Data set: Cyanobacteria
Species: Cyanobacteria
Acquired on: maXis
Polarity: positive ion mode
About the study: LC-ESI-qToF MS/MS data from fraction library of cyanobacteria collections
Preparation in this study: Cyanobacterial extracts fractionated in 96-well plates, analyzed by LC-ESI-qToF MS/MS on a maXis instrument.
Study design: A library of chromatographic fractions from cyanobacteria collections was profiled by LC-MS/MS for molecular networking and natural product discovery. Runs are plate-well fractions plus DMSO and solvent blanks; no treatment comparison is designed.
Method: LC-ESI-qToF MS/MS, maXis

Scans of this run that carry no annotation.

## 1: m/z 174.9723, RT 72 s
**>50%** 106.9992,116.0056,137.0020,146.0077
**15-50%** 97.9950,117.0036,125.0106,174.9714
**4-15%** 97.9704,107.9981,108.9910,129.9945,138.9555,147.0038,154.0309,156.0507,158.0029,173.0795

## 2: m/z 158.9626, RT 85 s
**>50%** 116.0047,146.0051
**15-50%** 97.9947,106.9980,117.0030,125.0072,137.0038,141.9601,147.0039
**4-15%** 93.0725,108.9902,114.0894,116.0436,117.9337,125.9908,137.0730,138.9986,148.0017

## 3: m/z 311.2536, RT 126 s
**>50%** 311.2550
**15-50%** 309.2462
**4-15%** 122.9574,141.1291,149.1321,150.9582,152.9406,161.9985,182.0598,195.9580,209.0847,254.9785,269.1379,273.9164,284.9183,286.2907,295.2196,308.8928

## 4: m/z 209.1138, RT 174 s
**>50%** 209.1158
**15-50%** 191.1032
**4-15%** 151.0717,171.0595,193.0850,207.0980
**<4%** 119.0841,129.0543,134.0743,139.0516,142.0293,147.0108,150.0989,161.0654,164.0802,166.0911,170.0587,181.0597

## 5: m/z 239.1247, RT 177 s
**>50%** 239.1260
**4-15%** 50.0060,95.0861,128.9143,135.0788,162.9748,163.0789,167.0686,180.9877,181.0863,183.1145,191.1022,196.0616,198.0677,219.0990,220.0871,221.1141,237.1097

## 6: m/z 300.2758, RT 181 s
**>50%** 300.2775
**4-15%** 109.1030,140.1418,219.1014,220.1006,235.1660,263.7320,270.0270,291.7624
**<4%** 141.1434,151.0782,190.0521,221.1192,221.1548,223.0915,262.0477,285.0462,298.1125

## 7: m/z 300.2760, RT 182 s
**>50%** 300.2783
**4-15%** 140.1445,220.1026,223.0952,235.1618,244.2224,263.7322,264.2338
**<4%** 162.9808,177.0357,180.1157,210.1493,217.0922,219.0976,240.0999,261.2142,283.1523,291.7628

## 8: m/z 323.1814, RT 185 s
**>50%** 323.1838
**4-15%** 163.0750,169.0561,181.1252,191.1082,209.1148,211.1310,245.0741,247.1324,265.1429,287.1623,289.1860,305.1799,321.1700
**<4%** 123.1146,244.0766,265.0988,306.2136

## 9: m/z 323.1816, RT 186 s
**>50%** 323.1816
**15-50%** 265.1419
**4-15%** 97.0115,121.0649,123.1256,137.0586,159.1240,175.1554,191.1073,198.0959,209.1188,231.1700,287.1679,305.1696,306.1958,321.1254,321.1692,321.2191

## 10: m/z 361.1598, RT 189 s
**>50%** 361.1623
**15-50%** 359.1528,359.1792
**4-15%** 107.0855,175.0735,177.0410,189.0897,219.0378,243.1348,261.1433,267.1243,287.1277,291.2011,296.1726,319.1497,341.1696,352.1250,357.2077

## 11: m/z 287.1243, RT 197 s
**>50%** 287.1260
**15-50%** 209.1151
**4-15%** 105.0726,135.0835,143.0838,157.1017,188.1038,191.0856,203.1144,208.1453,229.1167,229.1565,231.1154,258.0714,271.1080,280.9719,285.1529,285.2965

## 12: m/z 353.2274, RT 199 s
**>50%** 353.2325
**4-15%** 144.0576,149.0548,165.9340,171.1196,222.1182,229.0263,236.0677,237.0719,238.1242,243.0947,253.1329,277.1848,324.0220,329.0248,333.1253,347.0680,351.1835
